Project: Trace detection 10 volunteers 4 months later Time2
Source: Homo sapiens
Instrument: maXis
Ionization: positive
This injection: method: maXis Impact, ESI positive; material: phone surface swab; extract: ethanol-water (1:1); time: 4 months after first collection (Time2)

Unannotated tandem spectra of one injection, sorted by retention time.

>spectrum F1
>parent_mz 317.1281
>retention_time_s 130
#Ion m/z	intensity
281.1071	0.680
263.0916	0.685
227.0898	0.676
221.0802	0.498
203.0727	0.429
197.0823	0.840
194.0571	0.470
182.0533	1.000
178.0629	0.621
139.0772	0.452
//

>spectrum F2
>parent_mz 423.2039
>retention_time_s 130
#Ion m/z	intensity
346.8503	0.098
292.0895	0.094
291.0870	0.286
225.1117	0.315
224.1022	0.286
223.0964	1.000
165.0562	0.179
140.0455	0.189
139.0402	0.167
123.0448	0.120
//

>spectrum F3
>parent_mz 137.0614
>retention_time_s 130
#Ion m/z	intensity
137.0602	1.000
132.0027	0.245
120.1555	0.051
120.0450	0.466
119.0477	0.137
107.0496	0.152
99.9858	0.155
94.1163	0.065
92.0541	0.159
91.0544	0.202
//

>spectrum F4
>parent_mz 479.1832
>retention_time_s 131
#Ion m/z	intensity
311.1132	0.369
299.1129	0.320
281.1003	0.551
263.0964	0.340
227.0917	0.883
210.0852	0.369
209.0828	1.000
194.0577	0.472
185.0804	0.883
115.0432	0.323
//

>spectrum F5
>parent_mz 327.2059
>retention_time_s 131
#Ion m/z	intensity
327.2041	0.622
285.2840	0.628
279.9287	0.487
245.0131	0.519
209.0941	0.429
161.0672	0.436
137.0555	0.417
133.0869	1.000
91.0734	0.442
84.0464	0.461
//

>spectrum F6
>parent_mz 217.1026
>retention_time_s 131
#Ion m/z	intensity
217.1003	0.473
199.1355	0.299
186.0451	0.242
183.1001	0.238
177.0292	0.238
173.1014	0.248
155.0473	0.232
145.0811	0.329
145.0486	0.238
144.0819	1.000
//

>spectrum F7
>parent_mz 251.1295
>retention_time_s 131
#Ion m/z	intensity
251.1313	1.000
230.0407	0.326
206.1147	0.326
205.0760	0.387
177.0571	0.359
171.0968	0.332
160.9685	0.326
155.0522	0.387
152.0338	0.343
139.0736	0.354
//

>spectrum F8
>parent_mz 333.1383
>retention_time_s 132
#Ion m/z	intensity
303.1170	0.245
268.0862	0.221
243.0979	0.260
183.0899	0.209
167.0697	1.000
162.9237	0.215
158.1279	0.218
151.0417	0.245
139.0079	0.227
137.0601	0.693
//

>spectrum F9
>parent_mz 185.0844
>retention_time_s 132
#Ion m/z	intensity
167.1010	0.445
166.0512	0.405
162.0586	0.457
161.9715	0.549
155.0324	0.405
154.0616	0.428
153.0558	1.000
129.0402	0.416
115.0388	0.387
84.9612	0.451
//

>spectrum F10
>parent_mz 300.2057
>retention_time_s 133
#Ion m/z	intensity
284.1833	0.313
283.1744	1.000
281.1356	0.184
277.0737	0.264
268.0688	0.484
259.0631	0.305
196.0434	0.205
177.1103	0.195
161.0609	0.203
133.0877	0.254
//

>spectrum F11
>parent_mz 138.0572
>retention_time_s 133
#Ion m/z	intensity
138.0544	0.880
128.9588	0.060
126.0397	0.211
122.0358	0.081
121.1020	0.081
121.0472	0.087
120.0443	1.000
106.0226	0.090
97.9879	0.078
92.0503	0.110
//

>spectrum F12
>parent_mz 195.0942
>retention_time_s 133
#Ion m/z	intensity
173.0469	0.695
170.9797	0.556
165.1131	0.608
164.0765	0.661
161.0645	0.582
153.0588	0.565
138.0652	1.000
131.0852	0.504
99.0408	0.556
98.9794	0.582
//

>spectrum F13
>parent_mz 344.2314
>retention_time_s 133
#Ion m/z	intensity
328.2057	0.197
327.2010	0.186
325.0880	0.145
211.0585	0.127
193.0466	0.127
185.0817	1.000
181.0493	0.408
155.0399	0.129
153.0596	0.164
89.0581	0.211
//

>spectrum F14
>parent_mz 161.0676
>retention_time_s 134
#Ion m/z	intensity
161.0641	1.000
148.0616	0.111
145.0122	0.066
144.0770	0.070
143.0690	0.155
139.0548	0.074
130.0481	0.069
125.0588	0.166
114.9810	0.064
97.0661	0.068
//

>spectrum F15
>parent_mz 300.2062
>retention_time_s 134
#Ion m/z	intensity
283.1772	1.000
277.0779	0.193
268.0696	0.583
259.0650	0.318
232.0585	0.219
210.0764	0.188
158.9974	0.278
137.0611	0.162
133.0877	0.567
89.0599	0.139
//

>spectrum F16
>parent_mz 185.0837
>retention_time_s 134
#Ion m/z	intensity
185.0815	1.000
161.9713	0.319
156.0699	0.310
154.0591	0.487
153.0549	0.711
143.9576	0.345
134.0272	0.328
120.0464	0.349
101.9596	0.293
91.0543	0.293
//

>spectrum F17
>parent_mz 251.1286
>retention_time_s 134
#Ion m/z	intensity
241.0449	1.000
235.1009	0.687
217.1503	0.959
210.0736	0.813
207.1474	0.656
206.0489	0.729
169.0877	0.656
139.0374	0.823
117.9579	0.760
114.0950	0.760
//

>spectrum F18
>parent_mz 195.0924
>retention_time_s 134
#Ion m/z	intensity
195.0895	1.000
179.0354	0.117
176.9749	0.112
154.0353	0.140
138.0659	0.265
136.0856	0.115
135.0775	0.110
133.1003	0.108
129.0899	0.113
117.0949	0.112
//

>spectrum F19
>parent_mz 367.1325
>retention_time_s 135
#Ion m/z	intensity
365.1747	0.954
365.1469	0.806
359.1225	0.589
322.1267	0.706
321.1135	1.000
277.0937	0.690
273.1179	0.791
268.0577	0.574
225.0811	0.582
189.0430	0.566
//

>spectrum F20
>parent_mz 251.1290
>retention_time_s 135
#Ion m/z	intensity
251.1264	1.000
240.0941	0.099
234.8926	0.104
219.0538	0.091
215.0759	0.110
177.0544	0.081
159.0802	0.100
155.0819	0.109
147.0689	0.088
127.1144	0.089
//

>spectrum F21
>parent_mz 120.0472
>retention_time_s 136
#Ion m/z	intensity
120.0444	1.000
109.0376	0.117
99.0110	0.083
92.0524	0.118
91.0258	0.105
82.9842	0.090
78.9834	0.093
//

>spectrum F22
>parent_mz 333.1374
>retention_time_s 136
#Ion m/z	intensity
313.2329	0.180
271.0996	0.197
227.0740	0.163
221.0920	0.204
211.0757	0.365
168.0589	0.166
167.0712	1.000
149.0644	0.161
138.0608	0.232
137.0610	0.808
//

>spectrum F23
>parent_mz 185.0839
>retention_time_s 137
#Ion m/z	intensity
185.0814	1.000
167.0681	0.322
163.9706	0.206
155.0671	0.199
154.0605	0.269
153.0568	0.540
143.9601	0.218
140.9972	0.269
125.0611	0.227
117.9812	0.153
//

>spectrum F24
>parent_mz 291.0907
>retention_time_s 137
#Ion m/z	intensity
291.0901	0.377
207.0639	0.157
165.0560	0.186
161.0604	0.106
151.0441	0.084
147.0443	0.202
146.0282	0.090
140.0438	0.193
139.0393	1.000
123.0443	0.601
//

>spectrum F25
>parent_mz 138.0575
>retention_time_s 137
#Ion m/z	intensity
138.0570	0.478
127.0158	0.130
122.0371	0.124
121.0517	0.102
120.0448	1.000
119.8591	0.103
103.0538	0.100
97.1132	0.113
93.0670	0.107
92.0488	0.120
//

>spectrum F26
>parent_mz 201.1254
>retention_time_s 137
#Ion m/z	intensity
185.0779	0.233
183.1109	0.529
183.0711	0.196
159.1202	0.459
158.1194	1.000
155.0820	0.210
151.0538	0.202
141.1100	0.249
140.1091	0.986
110.1105	0.219
//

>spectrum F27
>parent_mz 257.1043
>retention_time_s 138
#Ion m/z	intensity
257.1004	1.000
250.1457	0.202
211.0557	0.185
203.1127	0.210
193.0815	0.188
170.9928	0.304
165.0914	0.307
137.0583	0.273
133.0652	0.293
105.0698	0.202
//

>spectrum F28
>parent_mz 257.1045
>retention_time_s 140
#Ion m/z	intensity
257.1010	1.000
225.0723	0.071
218.9078	0.091
170.0182	0.071
165.0897	0.106
151.0783	0.074
137.0592	0.114
121.0736	0.069
114.0930	0.068
110.9747	0.076
//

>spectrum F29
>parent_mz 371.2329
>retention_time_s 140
#Ion m/z	intensity
369.1137	0.256
327.2044	0.261
221.1408	0.276
185.0826	0.198
177.1129	0.471
163.0381	0.296
151.1125	0.221
134.0549	0.188
133.0856	1.000
89.0600	0.579
//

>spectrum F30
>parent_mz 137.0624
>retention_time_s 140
#Ion m/z	intensity
137.0591	1.000
134.0575	0.173
127.0629	0.043
126.0442	0.210
124.0480	0.139
122.0360	0.284
120.0443	0.182
119.0527	0.154
//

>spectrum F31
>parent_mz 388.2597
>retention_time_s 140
#Ion m/z	intensity
388.2567	0.272
372.2310	0.449
371.2307	1.000
246.0923	0.192
238.1002	0.182
177.1157	0.179
177.0598	0.280
133.0875	0.420
131.0488	0.192
89.0646	0.177
//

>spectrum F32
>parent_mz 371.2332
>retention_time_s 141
#Ion m/z	intensity
371.2281	1.000
369.2326	0.208
369.1915	0.139
364.1479	0.139
185.0835	0.155
183.0792	0.135
177.1146	0.712
171.0213	0.135
133.0875	0.705
89.0596	0.276
//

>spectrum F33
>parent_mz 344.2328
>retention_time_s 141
#Ion m/z	intensity
344.2301	0.256
328.2030	0.245
327.2016	1.000
283.1800	0.195
268.0672	0.284
185.0803	0.809
181.0571	0.203
177.1142	0.258
153.0555	0.300
89.0576	0.185
//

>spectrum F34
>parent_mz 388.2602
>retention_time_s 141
#Ion m/z	intensity
388.2586	0.407
386.1833	0.218
372.2337	0.212
371.2308	1.000
351.1000	0.159
255.1500	0.161
195.1083	0.188
187.0373	0.175
181.0303	0.170
133.0899	0.228
//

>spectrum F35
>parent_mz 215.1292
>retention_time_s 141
#Ion m/z	intensity
215.1261	1.000
207.0817	0.107
173.0601	0.140
170.1038	0.106
155.1083	0.153
155.0300	0.104
151.0710	0.111
150.0478	0.111
117.0433	0.102
92.0618	0.109
//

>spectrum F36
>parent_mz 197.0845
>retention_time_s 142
#Ion m/z	intensity
197.0810	1.000
181.0935	0.232
181.0468	0.184
179.0737	0.427
174.0354	0.216
155.0646	0.176
151.0406	0.181
135.0869	0.184
133.1027	0.173
125.0620	0.301
//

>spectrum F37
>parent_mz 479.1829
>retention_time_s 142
#Ion m/z	intensity
299.1142	0.215
281.1035	0.447
251.0921	0.229
227.0924	0.570
209.0813	1.000
197.0806	0.359
194.0587	0.349
185.0814	0.566
178.0630	0.207
133.0501	0.196
//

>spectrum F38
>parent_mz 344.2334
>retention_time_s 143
#Ion m/z	intensity
328.2057	0.148
327.2024	1.000
268.0690	0.099
221.1382	0.085
185.0831	0.518
181.0492	0.070
177.1121	0.115
153.0534	0.209
133.0858	0.588
89.0599	0.238
//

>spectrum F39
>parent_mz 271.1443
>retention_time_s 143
#Ion m/z	intensity
253.1371	0.230
250.0846	0.289
243.1054	0.362
197.1041	1.000
182.1175	0.354
182.0812	0.794
169.0310	0.249
164.0703	0.319
113.0834	0.239
112.0753	0.232
//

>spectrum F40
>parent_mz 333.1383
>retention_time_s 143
#Ion m/z	intensity
319.0046	0.146
303.1221	0.169
283.0899	0.211
266.1057	0.165
251.0847	0.169
213.0874	0.160
168.0736	0.196
167.0710	1.000
138.0664	0.211
137.0612	0.669
//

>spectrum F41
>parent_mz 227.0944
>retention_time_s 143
#Ion m/z	intensity
227.0906	1.000
209.0841	0.238
203.0747	0.142
186.9556	0.165
181.0916	0.219
178.0641	0.202
167.1423	0.130
167.0698	0.251
161.9676	0.112
109.0627	0.154
//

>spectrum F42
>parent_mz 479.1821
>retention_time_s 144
#Ion m/z	intensity
317.1230	0.325
281.1023	0.613
251.1288	0.446
227.0937	0.871
209.0824	1.000
197.0824	0.339
194.0574	0.337
185.0807	0.698
182.0591	0.266
181.0823	0.302
//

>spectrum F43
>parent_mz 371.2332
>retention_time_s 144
#Ion m/z	intensity
371.2300	1.000
350.0794	0.101
283.0947	0.120
272.0604	0.112
265.1620	0.156
207.1077	0.106
185.1209	0.100
177.1130	0.176
133.0871	0.582
89.0596	0.306
//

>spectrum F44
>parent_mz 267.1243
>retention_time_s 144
#Ion m/z	intensity
267.1224	1.000
216.0260	0.130
207.0218	0.135
187.1110	0.259
178.0890	0.201
170.0599	0.141
168.0648	0.139
164.0563	0.130
159.0856	0.135
123.1211	0.141
//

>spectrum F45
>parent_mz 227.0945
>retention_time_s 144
#Ion m/z	intensity
227.0914	1.000
217.0715	0.417
211.1425	0.631
209.1203	0.881
200.0825	0.423
199.0619	0.500
167.1160	0.428
148.0628	0.470
143.9579	0.452
133.1028	0.447
//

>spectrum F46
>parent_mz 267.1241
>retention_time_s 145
#Ion m/z	intensity
267.1213	1.000
265.1391	0.218
249.1107	0.134
249.0799	0.193
235.0516	0.141
183.0982	0.128
178.0848	0.210
148.9334	0.132
139.0479	0.254
113.0432	0.174
//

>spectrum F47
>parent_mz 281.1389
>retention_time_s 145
#Ion m/z	intensity
281.1361	1.000
277.1589	0.181
268.0717	0.354
265.1747	0.181
263.1321	0.284
261.0363	0.189
251.0837	0.196
229.1303	0.181
223.0961	0.186
185.0747	0.191
//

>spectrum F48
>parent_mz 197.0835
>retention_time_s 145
#Ion m/z	intensity
191.1121	0.294
179.1114	0.310
179.0685	0.306
166.0762	0.271
155.0724	0.345
151.0382	1.000
140.0434	0.306
139.0744	0.318
112.0193	0.271
95.0533	0.322
//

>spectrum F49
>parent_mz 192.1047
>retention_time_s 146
#Ion m/z	intensity
192.1036	1.000
168.0544	0.081
168.0363	0.089
161.0602	0.092
154.0602	0.079
150.0655	0.090
149.0719	0.082
149.0136	0.104
135.0408	0.085
127.0787	0.115
//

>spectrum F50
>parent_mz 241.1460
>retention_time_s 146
#Ion m/z	intensity
223.1346	0.592
222.0758	0.544
219.0915	0.584
168.0646	0.568
165.0979	0.640
159.0653	0.552
143.1089	1.000
133.1073	0.528
132.1058	0.656
123.0834	0.632
//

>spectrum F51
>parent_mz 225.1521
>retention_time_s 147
#Ion m/z	intensity
225.1506	0.399
209.0863	0.366
207.1383	1.000
181.0500	0.581
147.1175	0.342
143.9579	0.336
123.1168	0.420
123.0437	0.336
121.1043	0.372
85.0273	0.693
//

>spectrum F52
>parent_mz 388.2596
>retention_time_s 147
#Ion m/z	intensity
388.2590	0.700
372.2351	0.365
371.2282	1.000
225.1465	0.240
208.1413	0.234
207.1373	0.513
163.1130	0.188
149.0928	0.175
133.0873	0.280
123.0800	0.200
//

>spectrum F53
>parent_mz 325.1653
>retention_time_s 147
#Ion m/z	intensity
305.1914	0.781
294.0715	0.890
291.0793	1.000
290.1328	0.768
283.0665	0.878
269.1464	0.732
235.0332	0.781
213.0774	0.829
211.1269	0.744
206.0863	0.756
//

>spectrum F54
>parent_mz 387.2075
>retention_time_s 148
#Ion m/z	intensity
371.2276	0.828
225.1471	0.166
207.1387	1.000
177.1111	0.180
163.1145	0.175
161.1319	0.253
149.0965	0.181
133.0889	0.259
123.0818	0.361
95.0862	0.386
//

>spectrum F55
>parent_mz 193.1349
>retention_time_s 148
#Ion m/z	intensity
193.1326	1.000
165.1021	0.214
164.0927	0.424
160.0532	0.156
150.0965	0.125
150.0760	0.277
149.0710	0.152
137.0855	0.206
125.0697	0.135
84.0830	0.127
//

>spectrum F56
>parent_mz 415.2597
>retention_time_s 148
#Ion m/z	intensity
415.2553	1.000
371.2281	0.192
320.1001	0.179
281.1002	0.223
265.1659	0.212
227.1102	0.184
210.1360	0.460
177.1135	0.276
133.0866	0.712
89.0607	0.456
//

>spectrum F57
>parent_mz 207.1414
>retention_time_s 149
#Ion m/z	intensity
193.1355	1.000
191.1140	0.748
174.0878	0.531
164.0961	0.964
162.1245	0.568
161.0948	0.559
158.0628	0.531
157.0187	0.613
121.0998	0.549
110.0604	0.549
//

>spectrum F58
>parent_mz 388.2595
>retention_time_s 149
#Ion m/z	intensity
388.2551	0.271
372.2294	0.264
371.2295	0.915
225.1501	0.219
207.1391	1.000
177.1142	0.111
161.1313	0.131
133.0872	0.322
123.0800	0.171
95.0851	0.172
//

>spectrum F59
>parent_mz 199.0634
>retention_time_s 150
#Ion m/z	intensity
199.0626	1.000
181.0545	0.535
175.0635	0.279
173.0832	0.283
159.0519	0.319
155.0718	0.686
140.0474	0.575
123.0436	0.442
111.0425	0.274
95.0466	0.544
//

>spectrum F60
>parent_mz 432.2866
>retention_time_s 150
#Ion m/z	intensity
432.2809	0.682
416.2519	0.295
415.2552	1.000
371.2237	0.168
369.0712	0.180
210.1398	0.221
205.0904	0.163
133.0876	0.369
90.0639	0.238
89.0611	0.378
//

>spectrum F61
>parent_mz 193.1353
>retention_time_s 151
#Ion m/z	intensity
193.1336	1.000
180.0491	0.168
165.1023	0.334
164.0930	0.750
160.0509	0.154
150.0528	0.154
147.0644	0.159
138.0796	0.159
121.0255	0.147
110.0575	0.238
//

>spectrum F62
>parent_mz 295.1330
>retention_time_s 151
#Ion m/z	intensity
278.1280	0.305
277.1216	0.429
245.0933	0.426
237.1104	0.269
235.1094	0.899
217.0958	0.289
204.0670	0.279
181.1010	0.302
180.1031	1.000
120.0810	0.865
//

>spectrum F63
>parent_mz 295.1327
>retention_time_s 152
#Ion m/z	intensity
295.1288	0.915
277.1188	0.223
263.1068	0.158
260.0952	0.218
245.0916	0.175
236.1105	0.158
235.1109	0.280
180.1035	1.000
175.0878	0.207
120.0805	0.660
//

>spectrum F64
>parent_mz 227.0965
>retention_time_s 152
#Ion m/z	intensity
227.0985	1.000
209.1662	0.254
209.0773	0.238
205.0946	0.381
181.0920	0.197
181.0502	0.303
167.0736	0.475
155.0710	0.434
153.0565	0.234
140.0466	0.312
//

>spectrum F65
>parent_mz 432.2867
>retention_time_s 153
#Ion m/z	intensity
432.2839	1.000
416.2538	0.739
415.2553	0.935
364.7103	0.246
347.0509	0.293
247.1300	0.315
193.0843	0.355
183.1035	0.268
177.1142	0.591
133.0865	0.370
//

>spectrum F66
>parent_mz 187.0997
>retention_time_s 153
#Ion m/z	intensity
187.0982	1.000
178.1075	0.114
169.0862	0.696
151.0757	0.578
143.0423	0.112
141.0932	0.203
131.0351	0.132
123.0810	0.617
95.1095	0.109
95.0874	0.363
//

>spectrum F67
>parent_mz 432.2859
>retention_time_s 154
#Ion m/z	intensity
432.2827	1.000
415.2546	0.754
292.0785	0.136
244.1045	0.125
190.1421	0.127
189.1472	0.131
177.1131	0.278
149.0961	0.144
133.0859	0.176
89.0607	0.186
//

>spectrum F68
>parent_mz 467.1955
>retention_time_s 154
#Ion m/z	intensity
467.1901	1.000
451.9243	0.055
283.1528	0.249
283.1145	0.247
282.1428	0.073
281.1395	0.401
279.1168	0.058
269.0616	0.064
265.1398	0.092
209.0835	0.068
//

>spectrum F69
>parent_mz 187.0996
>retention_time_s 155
#Ion m/z	intensity
187.0964	0.576
185.0531	0.202
177.0826	0.190
169.0873	0.925
151.0758	0.484
141.0920	0.640
123.0815	1.000
109.0980	0.184
105.0699	0.202
95.0885	0.444
//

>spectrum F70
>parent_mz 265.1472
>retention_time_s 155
#Ion m/z	intensity
265.1457	1.000
249.1584	0.221
247.1339	0.165
232.8295	0.127
225.0419	0.143
201.0548	0.127
193.0855	0.182
175.0769	0.211
158.0730	0.129
155.0053	0.143
//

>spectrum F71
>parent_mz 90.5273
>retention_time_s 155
#Ion m/z	intensity
90.5274	0.489
88.0223	1.000
88.0039	0.404
79.4849	0.177
79.0175	0.823
//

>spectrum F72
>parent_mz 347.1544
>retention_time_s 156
#Ion m/z	intensity
347.1519	0.941
311.1225	0.941
300.0952	0.638
271.0986	0.671
236.0810	0.710
211.0782	1.000
181.0840	0.658
175.0740	0.770
167.0697	0.881
137.0618	0.710
//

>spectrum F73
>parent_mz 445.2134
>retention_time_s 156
#Ion m/z	intensity
266.1477	0.158
265.1451	1.000
247.1323	0.234
217.1227	0.037
199.1143	0.074
193.0870	0.130
187.1117	0.038
175.0756	0.047
119.0876	0.050
111.0433	0.056
//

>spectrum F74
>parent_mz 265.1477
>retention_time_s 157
#Ion m/z	intensity
252.0876	0.939
250.1207	0.675
247.1314	0.939
198.1559	0.579
175.0794	0.579
163.1170	0.623
159.1232	0.588
147.1005	0.623
97.0310	0.588
95.0513	1.000
//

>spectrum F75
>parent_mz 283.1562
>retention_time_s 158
#Ion m/z	intensity
265.1440	1.000
250.0421	0.282
241.1473	0.286
233.0695	0.429
229.1575	0.266
225.1158	0.363
224.0616	0.278
211.1571	0.293
163.0789	0.448
163.0586	0.313
//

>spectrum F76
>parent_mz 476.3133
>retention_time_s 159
#Ion m/z	intensity
461.2799	0.285
459.2825	1.000
283.1480	0.220
257.1377	0.262
217.1476	0.230
211.1338	0.227
193.0567	0.227
167.0548	0.227
133.0864	0.706
115.0418	0.233
//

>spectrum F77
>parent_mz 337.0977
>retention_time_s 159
#Ion m/z	intensity
335.1595	0.064
278.0475	0.064
241.0730	0.066
181.0512	0.081
165.0416	0.086
164.0415	0.269
163.0402	1.000
145.0271	0.086
139.0489	0.085
135.0434	0.108
//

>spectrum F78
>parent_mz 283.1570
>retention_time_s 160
#Ion m/z	intensity
283.1532	1.000
281.1456	0.165
265.1347	0.320
222.0521	0.134
206.1635	0.138
205.0847	0.167
198.0186	0.150
163.0661	0.134
123.0437	0.186
88.0394	0.140
//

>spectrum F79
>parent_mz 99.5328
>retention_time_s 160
#Ion m/z	intensity
97.0270	0.765
97.0113	1.000
91.0279	0.788
89.0075	0.917
88.0263	0.694
//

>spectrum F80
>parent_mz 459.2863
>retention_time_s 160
#Ion m/z	intensity
459.2824	1.000
327.2105	0.136
263.1322	0.133
203.0688	0.125
177.1137	0.262
163.0380	0.124
149.0570	0.154
133.0861	0.341
107.0490	0.113
89.0583	0.192
//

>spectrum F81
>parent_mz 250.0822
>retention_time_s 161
#Ion m/z	intensity
220.0811	0.608
213.1111	0.842
206.0813	0.892
193.0668	1.000
188.0183	0.592
185.0795	0.625
184.0511	0.667
161.0828	0.575
147.0110	0.592
107.0527	0.750
//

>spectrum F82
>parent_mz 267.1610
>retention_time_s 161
#Ion m/z	intensity
267.1571	1.000
249.1189	0.176
229.1029	0.145
226.0885	0.158
222.0608	0.141
191.0789	0.143
189.0540	0.158
185.0542	0.147
179.1127	0.138
178.0884	0.200
//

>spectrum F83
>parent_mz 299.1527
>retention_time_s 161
#Ion m/z	intensity
297.1645	1.000
283.1736	0.604
263.0745	0.604
254.1416	0.892
211.1162	0.574
210.1168	0.736
172.1344	0.628
149.0619	0.977
109.0717	0.558
79.0525	0.535
//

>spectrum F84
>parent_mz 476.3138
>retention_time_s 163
#Ion m/z	intensity
476.3111	0.967
460.2810	0.452
459.2849	1.000
415.2535	0.120
297.1548	0.098
271.1124	0.106
221.1430	0.107
177.1142	0.118
133.0847	0.401
89.0602	0.193
//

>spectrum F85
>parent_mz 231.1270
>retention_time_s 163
#Ion m/z	intensity
231.1258	1.000
214.1186	0.167
213.1137	0.319
195.0997	0.109
177.0930	0.119
175.0957	0.201
157.0856	0.327
123.0834	0.126
121.0988	0.110
111.0789	0.234
//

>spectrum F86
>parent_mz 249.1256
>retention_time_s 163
#Ion m/z	intensity
231.1240	1.000
227.1051	0.246
214.1151	0.277
213.1149	0.629
205.0890	0.194
175.0965	0.230
157.0866	0.718
157.0490	0.163
149.0985	0.171
111.0810	0.275
//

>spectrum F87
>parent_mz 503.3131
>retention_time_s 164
#Ion m/z	intensity
503.3059	1.000
283.1542	0.219
271.1170	0.719
268.1666	0.363
267.1574	0.641
265.1626	0.211
257.1365	0.721
177.1130	0.921
133.0861	0.878
89.0606	0.747
//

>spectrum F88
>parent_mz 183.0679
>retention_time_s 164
#Ion m/z	intensity
183.0645	1.000
165.0929	0.282
160.0759	0.231
159.9673	0.181
155.0716	0.580
154.0602	0.187
137.0999	0.215
124.0457	0.241
123.0446	0.896
95.0483	0.217
//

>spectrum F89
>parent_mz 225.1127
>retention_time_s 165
#Ion m/z	intensity
225.1109	1.000
216.1035	0.609
155.0652	0.585
149.0127	0.321
147.0618	0.361
146.0582	0.382
131.0019	0.318
125.0977	0.397
119.0847	0.309
99.0440	0.412
//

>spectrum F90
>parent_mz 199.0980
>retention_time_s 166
#Ion m/z	intensity
199.0953	1.000
183.1465	0.070
181.0886	0.064
181.0463	0.061
176.0522	0.060
155.9780	0.059
155.1167	0.063
139.0713	0.060
123.0442	0.066
113.0621	0.076
//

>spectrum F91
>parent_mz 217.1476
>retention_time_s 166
#Ion m/z	intensity
217.1441	1.000
213.0426	0.173
205.0930	0.181
204.0831	0.309
196.0838	0.232
189.0905	0.174
143.1112	0.190
129.0559	0.163
97.0984	0.269
95.0851	0.195
//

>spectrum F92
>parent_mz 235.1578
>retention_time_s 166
#Ion m/z	intensity
219.1004	0.353
218.1478	0.142
217.1451	0.815
189.0913	0.228
174.0679	0.102
144.1122	0.102
143.1077	1.000
126.1009	0.168
125.0968	0.714
97.1010	0.288
//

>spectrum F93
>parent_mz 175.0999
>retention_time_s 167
#Ion m/z	intensity
175.0973	0.467
158.0904	0.202
157.0868	1.000
155.0498	0.057
143.9648	0.057
139.0762	0.133
129.0927	0.081
126.9754	0.059
111.0798	0.170
83.0857	0.095
//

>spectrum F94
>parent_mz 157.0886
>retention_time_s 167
#Ion m/z	intensity
157.0849	0.590
155.0721	0.185
155.0300	0.174
148.0287	0.174
129.0905	0.335
115.0430	0.190
111.0811	0.793
95.0862	0.212
87.0826	0.209
83.0858	1.000
//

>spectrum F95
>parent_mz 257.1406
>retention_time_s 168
#Ion m/z	intensity
250.1078	0.663
241.0698	0.779
239.1313	0.744
223.0466	0.698
212.1064	0.721
188.0511	0.744
141.0900	0.779
126.9866	0.663
109.0730	1.000
88.0804	0.756
//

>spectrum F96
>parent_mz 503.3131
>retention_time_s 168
#Ion m/z	intensity
503.3080	1.000
501.2011	0.126
500.2008	0.131
353.2213	0.156
221.1405	0.246
181.0491	0.116
177.1130	0.628
133.0874	0.459
131.0706	0.094
89.0614	0.263
//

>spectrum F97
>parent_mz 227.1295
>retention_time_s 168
#Ion m/z	intensity
227.1275	1.000
209.1539	0.138
209.1201	0.039
209.0811	0.071
192.1424	0.039
186.9576	0.063
179.1501	0.040
164.0706	0.056
127.0756	0.057
119.1151	0.038
//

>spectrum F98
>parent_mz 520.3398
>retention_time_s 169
#Ion m/z	intensity
520.3350	0.990
503.3058	1.000
442.1579	0.348
359.1750	0.433
307.1240	0.371
267.1596	0.489
219.1022	0.810
177.1155	0.348
133.0874	0.397
89.0595	0.406
//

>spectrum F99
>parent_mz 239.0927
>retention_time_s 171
#Ion m/z	intensity
239.0929	1.000
223.1347	0.363
220.1030	0.244
215.0614	0.337
177.0676	0.228
160.0859	0.231
151.0757	0.307
107.0908	0.251
105.0309	0.238
83.0840	0.231
//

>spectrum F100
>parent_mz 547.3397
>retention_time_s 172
#Ion m/z	intensity
547.3336	1.000
545.1970	0.142
503.3111	0.159
307.1110	0.125
265.1587	0.126
221.1400	0.127
177.1123	0.353
169.0517	0.096
133.0862	0.991
89.0596	0.307
//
